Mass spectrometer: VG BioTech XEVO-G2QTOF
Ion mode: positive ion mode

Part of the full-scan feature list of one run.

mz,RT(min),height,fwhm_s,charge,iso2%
179.143,3.87,5.6e2,3,-,-
372.212,3.87,6.5e2,1,-,-
409.184,3.87,3.8e2,1,-,-
1002.299,3.87,3.7e2,1,-,-
208.141,3.87,8.5e2,2,-,-
1180.476,3.87,4.9e2,1,-,-
1018.398,3.87,3.7e2,1,-,-
1295.425,3.88,4.2e2,2,-,-
631.205,3.88,6.5e2,2,-,-
139.111,3.88,4.0e2,4,-,-
388.210,3.88,3.5e2,2,-,-
631.199,3.88,5.2e2,1,-,-
355.101,3.88,3.5e2,2,-,-
1037.403,3.88,4.8e2,1,1,-
110.020,3.88,4.6e2,1,-,-
604.268,3.89,3.7e2,1,-,-
1036.431,3.89,7.8e2,1,-,-
1018.420,3.89,4.3e2,2,-,-
427.163,3.89,3.8e2,1,-,-
652.215,3.89,6.4e2,1,-,-
635.220,3.89,4.5e2,0,-,-
1017.336,3.89,4.4e2,1,-,-
968.354,3.90,1.0e3,1,-,-
1016.314,3.90,5.0e2,2,-,-
1016.340,3.90,4.0e2,2,-,-
890.306,3.90,4.2e2,2,-,-
1123.413,3.90,4.0e2,1,-,-
535.150,3.90,3.5e2,1,-,-
579.205,3.90,4.8e2,1,-,-
613.173,3.90,3.9e2,2,-,-
208.138,3.90,7.2e2,2,-,-
969.351,3.90,5.2e2,2,-,-
606.266,3.90,4.3e2,1,-,-
1123.382,3.90,4.1e2,2,-,-
625.286,3.91,6.2e2,2,1,-
652.205,3.91,4.2e2,1,1,-
1124.400,3.91,3.8e2,2,-,-
535.144,3.91,5.7e2,2,-,-
662.247,3.91,3.7e2,3,-,-
627.174,3.91,9.4e2,2,-,-
225.169,3.91,6.8e2,3,-,-
514.149,3.91,5.1e2,3,-,-
304.054,3.92,3.7e2,1,-,-
130.966,3.92,4.0e2,3,-,-
588.261,3.92,5.3e2,2,-,-
164.070,3.92,7.3e2,2,-,-
321.145,3.92,5.1e2,3,-,-
363.149,3.92,4.8e2,1,-,-
581.164,3.92,4.0e2,1,-,-
425.154,3.92,4.0e2,0,-,-
627.175,3.93,8.7e2,2,-,-
768.316,3.93,4.6e2,1,-,-
514.140,3.93,4.3e2,2,-,-
182.985,3.93,3.8e2,1,-,-
634.224,3.93,5.2e2,1,-,-
1180.458,3.93,4.7e2,1,-,-
149.132,3.93,5.8e2,3,-,-
484.207,3.93,4.2e2,1,-,-
149.136,3.93,3.5e2,1,-,-
579.186,3.94,4.6e2,1,-,-
947.277,3.94,3.5e2,2,-,-
223.134,3.94,7.1e2,3,-,-
766.313,3.94,6.1e2,1,1,-
768.340,3.94,5.1e2,1,1,-
576.270,3.94,3.7e2,2,-,-
465.099,3.94,7.9e2,2,1,-
627.187,3.94,5.8e2,1,-,-
586.171,3.94,5.3e2,2,-,-
578.318,3.94,3.9e2,2,-,-
477.194,3.94,3.5e2,2,-,-
571.216,3.95,8.7e2,3,-,-
135.083,3.95,3.7e2,1,-,-
370.243,3.95,5.4e2,2,-,-
768.310,3.95,4.4e2,1,-,-
534.264,3.95,9.2e2,3,-,-
476.193,3.95,9.0e2,3,-,-
612.163,3.95,7.0e2,1,-,-
173.132,3.95,6.2e2,2,-,-
511.192,3.95,5.2e2,1,1,-
429.174,3.95,3.7e2,0,-,-
353.195,3.95,4.2e2,2,-,-
499.144,3.95,3.7e2,2,-,-
163.133,3.95,8.7e2,2,-,-
355.100,3.95,4.1e2,3,-,-
134.104,3.96,5.8e2,2,-,-
476.188,3.96,1.0e3,1,-,-
666.222,3.96,4.5e2,2,-,-
525.204,3.96,4.1e2,2,-,-
459.214,3.96,4.5e2,3,-,-
370.249,3.96,4.2e2,1,-,-
889.290,3.96,1.1e3,3,-,-
634.224,3.96,5.8e2,1,-,-
484.205,3.97,4.6e2,1,-,-
345.157,3.97,6.5e2,1,-,-
890.291,3.97,3.9e2,2,-,-
890.275,3.97,3.5e2,1,-,-
330.137,3.98,3.7e2,1,-,-
182.080,3.98,6.5e2,1,-,-
434.111,3.98,8.1e2,1,-,-
551.261,3.98,3.8e2,2,-,-
476.195,3.99,3.8e2,1,-,-
534.260,3.99,9.1e2,0,-,-
634.228,3.99,5.0e2,1,-,-
889.271,3.99,4.8e2,1,-,-
627.191,3.99,3.6e2,2,1,-
506.203,3.99,7.2e2,3,-,-
651.234,3.99,6.1e2,2,-,-
627.164,3.99,5.4e2,1,-,-
544.157,4.00,8.0e2,2,-,-
206.082,4.00,7.7e2,1,-,-
343.080,4.00,5.0e2,2,-,-
164.071,4.00,4.5e2,1,-,-
651.245,4.00,4.1e2,1,-,-
649.214,4.00,4.1e2,0,-,-
582.158,4.00,1.0e3,1,-,-
182.082,4.00,8.1e2,2,-,-
889.281,4.00,4.2e2,1,-,-
355.102,4.00,4.4e2,2,-,-
579.221,4.00,4.0e2,1,-,-
286.110,4.01,3.9e2,1,-,-
224.164,4.01,8.4e2,1,-,-
627.176,4.01,6.9e2,1,-,-
314.145,4.01,5.9e2,1,-,-
151.111,4.01,5.3e2,2,-,-
599.202,4.01,4.1e2,1,-,-
249.113,4.01,9.9e2,3,-,-
206.080,4.01,6.6e2,2,-,-
571.214,4.01,9.0e2,2,-,-
435.126,4.01,7.3e2,1,-,-
578.316,4.01,5.2e2,1,1,-
579.204,4.01,4.3e2,1,-,-
649.218,4.01,3.8e2,1,-,-
435.135,4.01,5.2e2,1,-,-
653.245,4.02,1.1e3,3,-,-
449.110,4.02,4.8e2,2,-,-
549.255,4.02,4.4e2,1,1,-
499.150,4.02,3.8e2,2,-,-
224.166,4.02,4.9e2,4,-,-
481.135,4.02,3.8e2,1,-,-
544.165,4.02,3.5e2,1,-,-
499.202,4.02,3.8e2,1,-,-
207.068,4.02,4.7e2,1,-,-
654.246,4.02,4.5e2,2,-,-
130.969,4.02,3.6e2,1,-,-
446.178,4.03,7.3e2,2,1,-
374.173,4.03,4.6e2,2,-,-
110.020,4.03,4.3e2,1,-,-
435.129,4.03,4.4e2,1,-,-
503.246,4.03,6.5e2,1,1,-
446.185,4.03,5.6e2,2,-,-
777.249,4.03,4.7e2,1,-,-
664.200,4.04,6.8e2,2,-,-
130.966,4.04,3.5e2,1,-,-
207.064,4.04,5.6e2,3,-,-
130.965,4.04,5.3e2,2,-,-
111.020,4.04,3.9e2,4,-,-
207.135,4.04,5.5e2,1,-,-
221.154,4.04,3.8e2,3,-,-
596.168,4.05,4.9e2,3,-,-
582.172,4.05,4.1e2,1,-,-
151.111,4.05,3.8e2,1,-,-
611.164,4.05,6.7e2,4,-,-
777.254,4.05,3.8e2,1,-,-
499.195,4.05,4.3e2,2,-,-
503.247,4.05,1.1e3,1,-,-
227.163,4.06,7.2e2,1,-,-
450.120,4.06,3.8e2,1,-,-
595.186,4.06,4.3e2,1,-,-
181.086,4.06,4.9e2,1,-,-
205.123,4.07,4.9e2,1,-,-
196.145,4.07,5.1e2,1,-,-
241.144,4.07,3.8e2,3,-,-
128.950,4.07,3.6e2,2,-,-
175.147,4.07,6.3e2,2,-,-
441.152,4.07,4.3e2,1,-,-
516.184,4.07,6.5e2,1,1,-
441.148,4.07,3.7e2,1,-,-
289.071,4.08,1.1e3,2,-,-
648.220,4.08,4.3e2,1,-,-
648.204,4.08,3.5e2,1,-,-
314.139,4.08,4.9e2,1,-,-
224.136,4.08,4.8e2,2,-,-
205.125,4.08,3.9e2,0,-,-
302.040,4.08,3.6e2,1,-,-
227.165,4.08,1.0e3,3,-,-
301.035,4.08,7.6e2,2,-,-
503.063,4.09,4.0e2,2,-,-
427.177,4.09,3.5e2,1,-,-
434.278,4.09,4.8e2,1,-,-
175.150,4.09,4.1e2,1,-,-
314.144,4.09,3.6e2,1,-,-
193.158,4.09,7.9e2,2,-,-
982.349,4.09,5.6e2,1,-,-
898.230,4.10,9.6e2,1,-,-
534.269,4.10,6.6e2,1,-,-
135.117,4.10,6.0e2,1,-,-
608.276,4.10,4.0e2,1,-,-
193.153,4.10,5.9e2,1,-,-
163.147,4.10,4.2e2,3,-,-
572.223,4.10,3.7e2,1,-,-
